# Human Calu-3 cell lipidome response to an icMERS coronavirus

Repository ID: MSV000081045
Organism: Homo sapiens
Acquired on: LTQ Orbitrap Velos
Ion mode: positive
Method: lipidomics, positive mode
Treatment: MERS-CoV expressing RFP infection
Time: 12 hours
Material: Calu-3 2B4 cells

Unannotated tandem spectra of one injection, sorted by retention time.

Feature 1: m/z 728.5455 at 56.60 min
95.0851	49
146.9817	27
184.0740	22
266.2841	46
267.2874	58
320.9862	25
337.2744	31
338.2770	30
363.2888	526
364.0203	22
364.0398	20
364.2918	999
365.2940	736
366.2664	92
545.4520	34
669.4886	24
710.5319	27
728.5444	26

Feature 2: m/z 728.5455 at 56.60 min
266.2447	19
267.2395	20
363.2922	173
364.2911	879
365.2308	999
366.2193	432
390.2695	19
391.2382	17
392.3215	12
587.5836	59
669.5065	20
709.7289	16
710.5490	252
711.2737	15

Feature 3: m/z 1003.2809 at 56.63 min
282.0361	93
283.0966	98
355.1469	96
356.1384	84
357.0670	160
358.1381	128
371.1899	92
429.1281	89
430.1329	116
431.1359	251
432.1408	205
433.1522	79
504.1677	118
505.1662	217
506.2232	180
507.2363	99
966.5557	128
968.1054	999

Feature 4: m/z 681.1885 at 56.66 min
146.9815	29
147.0654	29
149.0447	75
163.0603	283
181.0708	40
207.0320	31
221.0841	87
225.0426	41
237.0790	999
239.0948	19
266.9982	14
281.0507	131
285.0086	17
297.0455	14
299.0611	61
311.0974	60
341.0168	21
355.0692	63

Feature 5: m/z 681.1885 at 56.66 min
162.9842	104
207.0039	60
223.0237	23
237.0340	999
237.8062	13
281.0361	22
311.0974	120
355.1155	26
385.1366	92
429.0978	23
459.1629	96
503.1807	11
535.5460	35
557.5975	25

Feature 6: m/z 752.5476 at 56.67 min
359.2271	180
360.2464	290
361.2396	175
363.2853	213
364.2739	459
365.2388	560
366.2410	272
387.2786	97
388.2749	237
389.2948	204
390.2640	676
391.2665	52
392.3073	699
393.2844	999
394.2890	607
611.5191	588
733.6672	54
734.5602	643

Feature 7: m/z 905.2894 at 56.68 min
344.2784	132
474.9371	111
478.4500	141
535.0955	131
655.4400	182
683.1208	192
707.5815	101
716.3962	120
729.3135	219
740.6563	98
742.9705	147
759.5746	98
817.0817	999
844.6364	208
845.7065	415
886.7716	210
887.7846	913
888.7797	240

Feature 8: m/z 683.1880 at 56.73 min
146.9818	52
147.0652	40
149.0446	94
163.0604	347
164.0593	47
165.0570	69
181.0709	44
221.0844	77
237.0791	999
238.0796	278
239.0756	331
281.0511	108
282.0508	38
283.0482	72
299.0614	43
301.0584	39
311.0968	56
355.0687	36

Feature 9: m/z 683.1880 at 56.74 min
162.9879	128
164.0378	34
207.0177	72
223.1141	31
237.0704	999
238.0981	330
239.0794	416
311.1614	69
312.1832	30
313.1295	62
385.2162	55
386.2302	36
387.2470	63
459.2113	41
460.2370	39
461.2191	100
536.6505	51
558.6309	48

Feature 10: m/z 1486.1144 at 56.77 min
341.3738	26
478.5245	15
528.3195	16
577.7234	141
627.6325	226
690.6680	12
716.7950	24
718.6406	511
719.4730	33
732.8126	95
768.6247	999
782.7268	123
853.7665	27
901.0580	12
901.9165	62
951.7141	71
1427.0868	69
1486.1151	27

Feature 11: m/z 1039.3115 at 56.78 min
337.3469	360
375.2562	278
388.0722	495
401.1178	217
463.4249	204
625.5844	277
707.5981	195
719.7845	227
817.2459	313
833.0247	201
925.9315	252
951.0278	740
979.7370	503
981.9294	201
986.0045	231
998.1953	379
1021.3356	999
1022.0332	984

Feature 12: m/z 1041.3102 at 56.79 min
575.7830	337
592.5376	146
627.5631	229
723.4700	293
732.4528	160
830.6929	389
834.8661	287
859.5513	211
913.9223	238
952.7673	316
953.4321	262
954.4036	372
967.9368	221
998.7968	196
1001.1383	160
1022.7167	473
1023.8666	999
1025.0557	377

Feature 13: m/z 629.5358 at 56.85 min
203.0894	36
204.1004	28
269.1944	47
270.1982	60
271.2379	19
341.3207	693
342.2895	999
343.2727	415
344.1431	17
395.3074	12
396.3745	24
397.3467	13
611.5612	20

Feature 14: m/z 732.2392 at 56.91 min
124.9997	14
163.0603	42
184.0730	999
207.0690	11
237.0790	992
238.0795	275
239.0755	331
266.2840	12
281.0519	10
294.3156	15
311.0974	44
312.0970	18
313.0952	29

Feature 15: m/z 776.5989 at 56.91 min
184.0571	999
185.0423	282
186.0308	83
359.4005	24
361.3563	11
364.2698	38
387.3362	287
390.3037	877
392.3740	16
413.3793	25
416.3433	45
418.3567	113
577.6241	15
591.6455	32
635.6655	29
733.6755	13
758.6411	142

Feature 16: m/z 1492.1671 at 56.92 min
718.5936	846
732.5885	120
744.6675	17
748.6478	11
774.6124	999
788.6186	140
803.7695	12
901.6249	43
957.6385	97
1433.1573	56

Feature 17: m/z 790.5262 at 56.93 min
184.0326	97
185.0158	32
186.0194	20
506.3610	14
591.6438	13
605.6362	999
606.2491	26
627.6164	13
649.5889	880
650.2120	27
667.6077	62
731.5615	65
747.5449	889
748.1505	21

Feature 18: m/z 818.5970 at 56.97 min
184.0268	999
508.4718	30
550.4446	165
633.6750	141
635.7118	20
676.6292	67
677.6555	129
758.6486	96
759.6300	572
760.7037	11
774.6470	72
775.6057	105

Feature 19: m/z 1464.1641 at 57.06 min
718.6487	83
719.6898	140
720.6443	999
732.6778	11
733.6544	16
734.6537	112
744.6227	707
745.6166	134
746.6295	87
758.6349	128
759.6464	20
760.6504	11
805.7906	10
902.7495	11
903.6815	52
927.7142	77
928.7052	10
1405.0701	52

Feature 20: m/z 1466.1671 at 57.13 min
98.9837	35
104.1064	15
124.9996	113
184.0730	999
185.0766	115
186.0775	22
198.0891	10

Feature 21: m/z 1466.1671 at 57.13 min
720.6552	741
721.6664	999
722.6489	617
734.7341	73
735.7128	120
736.7430	70
744.6739	353
745.6970	683
746.6724	565
758.6658	60
759.7179	123
760.7184	127
903.8048	42
904.7758	53
927.8142	42
928.7549	88
929.7094	72
1407.1576	109

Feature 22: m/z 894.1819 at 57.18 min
548.9712	10
683.0964	23
709.8239	13
757.0190	76
771.0686	25
786.9826	13
834.6095	11
835.6934	20
844.2596	28
845.1190	348
859.1093	999
860.2003	24
861.1183	121
875.6637	29
877.0671	433
877.9475	24

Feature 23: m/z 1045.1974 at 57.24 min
832.2259	17
905.0200	14
906.1566	96
906.8041	11
992.3210	17
993.5522	180
994.2239	999
995.1443	13
1010.0274	392
1010.7863	17
1011.7104	18
1028.1536	17

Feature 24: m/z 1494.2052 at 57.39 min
720.6305	50
746.6520	638
747.6627	999
748.6410	529
749.6634	25
760.6863	95
761.6951	148
762.6813	81
774.6635	40
788.7257	10
929.5955	41
930.6831	94
931.7275	72
1434.3427	12
1435.1486	54

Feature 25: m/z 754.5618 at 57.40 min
163.9580	11
267.3052	40
364.2939	791
365.2895	999
366.2808	527
389.3401	255
390.3414	494
391.3246	387
392.3562	22
591.6386	19
613.5882	228
631.6024	21
695.5437	176
711.5511	310
735.7380	37
736.6328	424

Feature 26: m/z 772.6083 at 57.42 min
183.9977	999
184.9533	180
185.9425	31
504.3882	41
505.3585	62
506.3608	28
507.3798	21
550.0098	11
631.5867	11
683.9974	26
711.6243	29
712.5692	148
713.5438	28
729.4912	17

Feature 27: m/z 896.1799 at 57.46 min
759.0568	19
771.1368	19
772.0734	32
773.0917	187
787.2252	47
788.3021	99
789.1020	367
790.1507	11
836.6030	45
837.7727	11
847.0806	111
861.1696	68
863.1160	61
877.2481	29
878.9719	999
880.0788	23

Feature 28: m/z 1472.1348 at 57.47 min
586.4779	351
712.5451	433
721.8904	596
722.8764	999
724.6721	899
726.7636	732
732.6710	247
736.7557	807
737.7370	412
748.9042	419
749.9744	435
750.7734	372
796.7976	593
849.4983	287
906.6809	422
1206.8322	704
1228.9847	690
1412.2195	353

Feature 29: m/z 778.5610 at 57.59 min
184.0870	11
295.3469	31
385.3171	213
386.3289	366
387.2831	210
389.3495	293
390.3127	751
392.3200	785
393.3199	999
394.3050	449
464.3785	35
637.6376	30
734.6763	15
759.6294	127
760.6215	373

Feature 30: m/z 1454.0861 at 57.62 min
339.2603	37
364.2570	264
389.2936	157
390.2676	24
512.3625	16
561.5756	49
611.6111	83
684.6552	13
701.5968	18
702.6044	273
734.6193	38
751.0251	15
752.5710	999
776.5367	21
924.7852	114
974.7449	126

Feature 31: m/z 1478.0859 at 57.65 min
385.3795	92
392.3890	200
635.6068	34
702.6614	135
718.6786	127
731.7157	51
732.7154	597
734.7028	78
746.1610	88
746.7791	999
758.6974	52
760.8031	221
774.6531	53
776.6132	742
915.7504	69
929.9194	37
953.0063	67
1419.2551	50

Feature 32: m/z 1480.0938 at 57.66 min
392.4047	79
703.6616	64
720.7239	440
721.6198	65
732.6650	186
733.6647	314
734.6618	730
746.6827	999
747.7495	591
748.7417	338
760.7440	369
774.7615	84
776.8733	263
777.7504	288
778.7828	420
917.8209	65
1421.2357	132
1480.1060	197

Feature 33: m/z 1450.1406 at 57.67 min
591.7548	10
605.6321	12
703.6810	11
718.6915	15
724.6738	27
732.7095	24
744.6918	15
746.0848	43
746.7331	659
747.7098	999
748.6757	758
749.4733	18
772.7594	15
928.8744	10
971.0920	17

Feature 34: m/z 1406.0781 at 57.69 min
339.3005	154
340.2948	108
341.3376	24
364.2937	375
365.3036	212
366.2657	41
561.5421	96
562.5965	129
563.6171	77
684.6193	28
685.6341	39
686.7268	25
702.6332	628
703.6497	999
704.6377	515
925.0574	112
925.9294	228
926.8966	288

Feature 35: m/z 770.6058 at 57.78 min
184.0335	376
504.4349	27
629.6358	999
709.6453	29
710.5950	280
711.5656	108

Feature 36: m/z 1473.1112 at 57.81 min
364.3508	140
629.5895	546
630.6067	840
631.6583	462
702.6578	128
704.4558	103
718.7057	143
742.4689	110
744.9012	110
770.6421	415
771.5583	511
772.6262	999
784.7279	128
795.4523	83
993.6274	114
995.0885	277
1101.2163	134
1455.8871	109

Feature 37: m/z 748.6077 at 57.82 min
124.9997	24
184.0731	999
185.0767	251
186.0775	102

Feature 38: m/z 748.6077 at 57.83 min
184.0030	999
185.0061	273
186.0033	103

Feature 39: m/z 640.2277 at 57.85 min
207.0233	34
223.0699	11
237.0409	999
237.7404	17
311.1067	137
355.0745	43
369.1320	24
371.1099	120
385.1390	59
445.1476	20
459.1754	40
519.1732	22
533.2696	14

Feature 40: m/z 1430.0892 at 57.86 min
339.3203	184
364.2868	174
390.3272	329
462.3584	31
561.6251	86
587.6083	118
684.5865	31
702.5879	536
703.3971	17
710.6572	38
725.6648	11
726.7942	27
728.5945	999
950.8280	408
1289.1200	14

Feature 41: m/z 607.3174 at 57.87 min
223.0516	28
241.0621	23
279.1139	165
280.1172	183
281.1197	66
297.1244	28
298.1280	34
335.1774	17
336.1794	31
337.1833	18
344.0892	19
354.1903	21
400.1513	18
494.1920	29
495.1957	29
550.2551	27
551.2581	32
607.3204	999

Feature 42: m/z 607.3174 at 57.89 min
223.0480	249
224.0298	165
241.0823	336
242.0576	218
279.1401	962
280.1400	999
281.1437	272
297.1454	322
298.1446	332
335.2462	258
336.2130	391
337.2129	193
354.2636	194
400.2093	169
494.2732	638
495.2745	378
550.3488	605
551.3531	510

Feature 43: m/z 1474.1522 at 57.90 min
704.6633	78
706.8245	108
718.6989	102
730.6915	111
732.7418	443
733.8264	67
744.6897	999
746.6365	575
747.4131	99
758.7690	118
772.5982	284
773.6361	285
774.8370	100
784.8894	87
915.6536	102
956.8279	62
996.8435	137
1417.0575	64

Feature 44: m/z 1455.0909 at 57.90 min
95.0848	60
122.8883	30
184.0728	206
262.2730	33
265.2529	39
339.2886	999
340.2935	73
361.2741	60
362.2814	35
364.2647	47
389.3044	61
390.2771	170
613.5546	191
706.3727	37
741.0950	34
885.0518	34
1114.0645	31
1373.1519	33

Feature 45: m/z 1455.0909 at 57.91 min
339.2706	122
364.2873	64
390.2647	347
392.2943	46
563.5842	29
587.5787	130
612.6544	28
613.6021	355
702.5618	93
703.5883	63
704.5980	62
710.6371	48
728.5719	999
752.6599	179
753.6710	259
754.6219	582
975.9916	54
976.8556	327

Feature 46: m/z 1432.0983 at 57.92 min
339.3065	223
340.3812	135
364.2589	245
365.2935	122
390.2881	473
391.2864	277
563.5916	217
587.5922	103
588.6347	140
702.5854	410
703.6342	623
704.6359	458
728.6414	759
729.6445	999
730.6266	561
950.9238	98
951.8793	442
952.8671	484

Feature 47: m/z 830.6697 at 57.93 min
184.0267	553
383.3298	57
444.4212	83
609.0919	129
631.6701	856
645.6959	546
647.6876	75
669.0828	74
689.6221	145
743.1616	259
770.8636	85
771.6344	999
772.7309	345
773.6210	59
787.6412	76
803.5201	67
812.8148	263
813.8099	71

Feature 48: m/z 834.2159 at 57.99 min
183.9851	270
355.0961	82
371.1232	89
429.0823	85
431.0936	102
503.1198	92
504.1514	107
505.1219	198
651.5576	248
697.1653	90
711.1727	151
727.1840	206
743.1767	239
774.6282	146
775.5703	999
785.1687	192
801.0954	156
817.1339	789

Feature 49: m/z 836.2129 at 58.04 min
183.9825	738
429.1759	34
506.2411	34
507.2505	43
651.6672	511
652.6097	146
653.5980	80
713.2723	59
728.6773	46
729.3029	90
745.2328	54
775.9982	76
776.6296	537
777.7575	210
787.3392	73
803.0845	87
817.5244	57
819.1200	999

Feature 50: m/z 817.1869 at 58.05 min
120.9659	114
146.9816	606
164.0083	204
184.0730	999
185.0774	107
307.2983	135
534.9635	32
611.5297	41
633.5199	325
634.5224	119
653.5479	111
654.5555	56
675.5307	380
676.5348	227
728.9188	144
757.5122	453
758.5175	261
773.5070	39

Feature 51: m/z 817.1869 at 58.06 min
184.0309	97
595.0199	33
623.1514	81
633.6103	29
675.6323	148
676.6491	97
693.6686	33
694.6090	30
697.1466	89
711.1703	359
727.1580	196
728.9108	42
757.6377	999
758.6118	512
773.6078	232
774.6146	122
785.2028	104
799.1555	122

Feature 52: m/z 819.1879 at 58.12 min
146.9816	173
184.0729	131
613.5549	135
614.5564	37
635.5364	336
636.5400	123
759.5281	999
760.5320	334

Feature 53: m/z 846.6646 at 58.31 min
183.9692	274
309.2625	10
552.4446	16
660.7621	18
661.6434	219
662.5449	15
663.7430	30
705.6974	133
748.3511	13
786.7038	115
787.6108	745
788.6581	999
790.7482	17
810.8241	13
828.6270	30
846.6558	503

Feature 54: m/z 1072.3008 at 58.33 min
266.9940	109
281.0641	153
282.0625	84
340.9841	128
355.0471	698
356.0627	337
371.0809	195
372.1565	64
429.0497	399
430.1620	292
445.0894	128
446.2025	99
503.1348	237
504.1305	290
577.0073	107
578.0995	91
1036.7444	95
1038.1084	999

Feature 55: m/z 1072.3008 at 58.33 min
266.9385	109
281.0072	280
298.9865	47
325.0084	51
341.0155	220
355.0447	902
358.9883	34
371.1028	208
429.0962	682
445.1647	220
502.5139	47
503.1643	491
519.2089	57
577.1569	181
799.0529	45
815.1275	51
1035.5856	97
1037.1418	999

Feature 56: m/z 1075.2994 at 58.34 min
267.0383	84
281.0507	159
282.0403	99
341.0544	87
355.0565	402
356.0743	300
357.0948	246
358.0851	94
371.0818	110
429.1479	236
430.0851	261
431.1453	179
432.1792	157
503.1631	110
504.2186	189
505.1379	159
1039.2976	305
1040.2562	999

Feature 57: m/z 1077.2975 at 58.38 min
281.0694	101
283.0556	85
355.1104	194
356.1266	243
357.0558	327
358.1482	175
373.1978	88
429.1500	117
430.1377	175
431.2451	218
432.1475	104
433.2693	93
504.1813	110
505.1303	85
506.2615	143
1039.9977	90
1041.2434	249
1042.3337	999

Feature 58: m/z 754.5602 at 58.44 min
203.2143	10
269.2928	12
294.3251	18
295.3352	23
361.3231	157
362.3293	266
363.3274	171
365.3269	25
390.3323	86
392.3541	739
393.3356	999
394.3287	607
416.3079	19
613.6187	369
629.6284	15
695.4979	31
735.6895	41
736.6414	352

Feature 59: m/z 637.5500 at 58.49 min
145.0768	16
185.1208	17
199.1481	18
213.1149	27
227.1660	17
289.2794	48
293.2433	21
305.2267	76
307.2871	999
309.3760	23
311.2422	64
313.3494	19
331.2224	26
333.4112	29
563.5946	38
581.2856	165
601.5955	27
619.5863	252

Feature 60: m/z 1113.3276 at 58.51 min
500.3367	69
512.1898	40
637.6103	39
667.3176	64
743.7598	51
744.6834	999
745.7127	107
788.6321	42
804.1804	45
892.2353	74
937.9759	96
952.1534	102
1026.0171	149
1027.0374	49
1032.5251	41
1053.6525	51
1096.0046	67
1097.0176	90
